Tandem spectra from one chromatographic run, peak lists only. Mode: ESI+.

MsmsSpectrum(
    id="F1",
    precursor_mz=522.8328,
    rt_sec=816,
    moz=[270.201,271.266,296.292,298.214,299.186],
    y=[65,13,4,100,12]
)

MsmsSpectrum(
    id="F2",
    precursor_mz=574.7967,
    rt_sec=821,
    moz=[259.167,276.149,277.112,280.159,281.104,376.174,394.177,510.413,526.442,538.426,539.475,556.428,557.478],
    y=[13,16,9,32,4,11,6,7,5,60,26,100,39]
)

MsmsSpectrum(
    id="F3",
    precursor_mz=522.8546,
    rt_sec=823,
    moz=[174.959,195.178,244.147,270.117,271.172,281.167,296.180,298.255,299.164,300.303,349.021,442.115,475.259,481.991,495.272,503.966,505.144,506.187],
    y=[7,10,7,85,45,10,12,100,19,7,9,7,12,8,10,27,20,7]
)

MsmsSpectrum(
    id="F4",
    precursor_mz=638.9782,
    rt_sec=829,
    moz=[194.780,283.202,310.150,311.181,312.178,328.994,343.180,382.077,427.242,543.928,558.269,567.334,579.598,612.555,619.378,620.523,636.555,637.445],
    y=[15,100,11,42,14,21,11,10,11,15,22,14,10,11,18,10,15,18]
)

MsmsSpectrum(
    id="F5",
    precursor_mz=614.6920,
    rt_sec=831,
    moz=[264.901,312.084,327.129,358.029,359.114,371.107,398.829,402.147,415.028,416.022,427.178,490.319,529.397,576.334,582.211,596.489,597.265,605.553],
    y=[12,13,8,18,8,13,8,20,100,7,10,10,8,8,8,19,22,8]
)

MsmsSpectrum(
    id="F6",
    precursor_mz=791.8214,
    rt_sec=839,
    moz=[467.142,491.121,511.150,512.136,535.148,536.166,615.435,616.380],
    y=[5,12,52,12,100,28,27,8]
)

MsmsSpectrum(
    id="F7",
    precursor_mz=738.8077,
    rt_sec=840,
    moz=[236.012,456.195,457.192,474.211,475.179,482.234,483.264,500.213],
    y=[24,100,28,51,7,55,16,12]
)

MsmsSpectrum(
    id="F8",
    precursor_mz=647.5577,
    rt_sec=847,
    moz=[262.923,360.929,402.938,418.938,420.032,433.991,463.112,487.178,513.201,514.283,515.224,591.290,601.052,605.303,611.428,628.418,630.162,645.514],
    y=[13,7,10,83,15,7,17,11,100,23,20,11,7,8,8,27,9,22]
)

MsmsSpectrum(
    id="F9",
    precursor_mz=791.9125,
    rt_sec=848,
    moz=[491.132,507.104,511.118,512.159,535.135,536.096,537.150,615.504,616.530,709.328],
    y=[11,7,66,20,100,20,5,27,8,5]
)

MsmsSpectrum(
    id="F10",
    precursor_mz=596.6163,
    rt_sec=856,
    moz=[327.028,341.013,385.112,491.289,535.305,579.324,580.288],
    y=[8,11,8,6,5,100,25]
)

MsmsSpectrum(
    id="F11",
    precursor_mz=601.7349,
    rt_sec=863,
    moz=[283.188,344.074,372.074,415.005,535.335,555.029,564.422,582.517,583.485,584.373,599.318],
    y=[6,8,5,15,5,9,10,100,38,8,8]
)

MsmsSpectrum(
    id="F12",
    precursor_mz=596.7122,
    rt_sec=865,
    moz=[174.991,212.210,280.929,340.929,363.991,413.053,419.086,467.397,475.122,476.049,510.062,516.210,516.803,517.194,517.924,577.213,579.332,580.241],
    y=[12,11,10,16,12,10,40,10,100,43,14,14,10,56,17,12,41,25]
)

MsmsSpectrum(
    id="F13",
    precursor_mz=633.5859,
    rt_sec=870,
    moz=[282.945,283.180,395.085,405.065,461.069,475.148,485.084,494.335,503.201,504.320,513.053,549.208,551.204,565.928,579.204,612.819,614.211,614.404],
    y=[53,100,72,29,29,92,64,30,50,34,31,27,51,25,26,27,27,32]
)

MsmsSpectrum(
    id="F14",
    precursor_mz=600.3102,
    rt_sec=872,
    moz=[282.178,283.193,312.992,341.053,342.108,372.022,414.964,420.928,457.085,515.366,539.022,548.397,562.960,564.365,570.178,581.322,582.521,583.325],
    y=[7,25,11,17,9,10,13,8,10,28,8,7,11,7,8,9,100,19]
)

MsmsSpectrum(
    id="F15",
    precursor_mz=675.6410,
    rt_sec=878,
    moz=[217.947,284.971,388.951,390.017,419.034,448.991,515.214,516.367,541.221,542.409,563.131,601.553,607.362,645.291,646.435,656.435,657.351,658.390],
    y=[12,23,62,14,31,15,12,20,100,26,15,15,13,17,14,20,21,15]
)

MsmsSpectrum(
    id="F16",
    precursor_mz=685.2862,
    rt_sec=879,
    moz=[227.991,425.305,427.214,428.779,512.335,515.283,519.290,521.085,557.023,615.271,616.447,632.210,640.250,641.418,645.460,667.178,668.318,683.384],
    y=[24,14,15,18,17,23,36,31,18,24,51,13,100,14,22,17,49,55]
)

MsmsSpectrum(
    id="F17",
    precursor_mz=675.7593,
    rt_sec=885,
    moz=[328.990,336.035,388.985,389.982,418.747,419.012,420.029,421.147,449.091,501.156,503.218,541.304,542.310,549.220,582.319,613.422,655.382,657.308],
    y=[16,28,100,30,12,25,49,12,17,17,13,72,27,23,14,17,20,19]
)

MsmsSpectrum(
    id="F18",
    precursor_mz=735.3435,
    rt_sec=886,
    moz=[386.027,439.868,456.380,480.060,501.137,502.171,503.172,517.148,519.233,520.061,520.295,521.328,607.207,654.048,654.324,655.223,717.587,719.491],
    y=[16,36,20,20,24,79,30,19,37,54,41,30,17,66,100,34,20,17]
)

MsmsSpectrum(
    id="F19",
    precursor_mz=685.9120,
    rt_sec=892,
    moz=[213.053,311.053,405.116,427.000,445.119,473.241,513.147,515.246,524.990,640.150,640.355,665.055,666.465,666.754,669.382,677.304,683.387,683.668],
    y=[10,10,29,17,10,10,14,100,13,10,24,11,20,10,21,11,10,10]
)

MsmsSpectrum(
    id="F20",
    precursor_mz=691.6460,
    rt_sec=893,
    moz=[504.136,515.190,684.942,685.431,686.375,687.418,688.500],
    y=[4,12,4,100,71,13,5]
)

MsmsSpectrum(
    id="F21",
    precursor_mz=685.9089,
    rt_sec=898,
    moz=[435.084,444.678,501.210,503.115,640.241,653.271,654.366,656.334,669.256],
    y=[14,35,11,22,25,14,44,5,100]
)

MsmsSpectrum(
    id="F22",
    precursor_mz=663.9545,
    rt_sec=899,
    moz=[495.145,496.123,551.261,552.211,607.316,608.282],
    y=[29,17,89,33,100,30]
)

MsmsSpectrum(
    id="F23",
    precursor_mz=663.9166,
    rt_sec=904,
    moz=[495.176,496.111,551.222,552.240,607.326,608.288],
    y=[29,17,96,34,100,24]
)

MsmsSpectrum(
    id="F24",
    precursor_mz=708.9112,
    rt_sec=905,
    moz=[551.306,552.288,607.376,608.329,663.405,663.643,664.324],
    y=[4,5,49,22,100,22,42]
)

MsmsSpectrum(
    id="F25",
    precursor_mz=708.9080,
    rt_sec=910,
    moz=[551.283,607.359,608.330,663.421,663.675,664.293,664.480],
    y=[6,39,18,100,6,35,5]
)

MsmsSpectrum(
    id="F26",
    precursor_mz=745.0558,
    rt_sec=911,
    moz=[607.110,607.368,608.305,663.400,664.398,665.453],
    y=[4,12,7,100,50,13]
)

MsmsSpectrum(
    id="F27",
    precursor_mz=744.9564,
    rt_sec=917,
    moz=[601.688,607.240,608.316,609.345,662.974,663.368,664.540,665.376,689.397],
    y=[5,22,6,5,7,100,41,11,7]
)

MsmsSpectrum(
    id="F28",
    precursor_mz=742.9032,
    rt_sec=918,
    moz=[456.179,607.325,662.588,663.404,663.535,664.332,664.442,695.303,723.349],
    y=[4,28,4,100,14,23,4,6,5]
)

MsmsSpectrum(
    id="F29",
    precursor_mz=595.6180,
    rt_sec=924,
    moz=[192.897,259.053,311.210,338.053,367.053,423.085,445.210,449.365,496.210,514.210,520.428,535.272,547.290,576.405,577.323,578.173,578.554,579.554],
    y=[14,14,11,21,100,14,16,39,17,13,24,13,19,62,60,19,49,30]
)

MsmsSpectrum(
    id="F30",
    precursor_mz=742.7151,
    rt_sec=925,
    moz=[551.331,552.178,581.204,600.474,607.322,608.366,608.618,663.385,664.416,664.576,697.422,710.772],
    y=[8,4,12,6,21,7,7,100,32,7,6,9]
)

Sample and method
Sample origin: Fungi
Instrument: amaZon X
Preparation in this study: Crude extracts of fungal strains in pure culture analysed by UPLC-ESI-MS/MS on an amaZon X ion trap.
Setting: root endosphere isolate
Method: UPLC-ESI-MS/MS, amaZon X
Material: crude extract of pure fungal culture
Title: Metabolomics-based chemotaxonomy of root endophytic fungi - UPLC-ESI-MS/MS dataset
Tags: Endophytes, Fungi
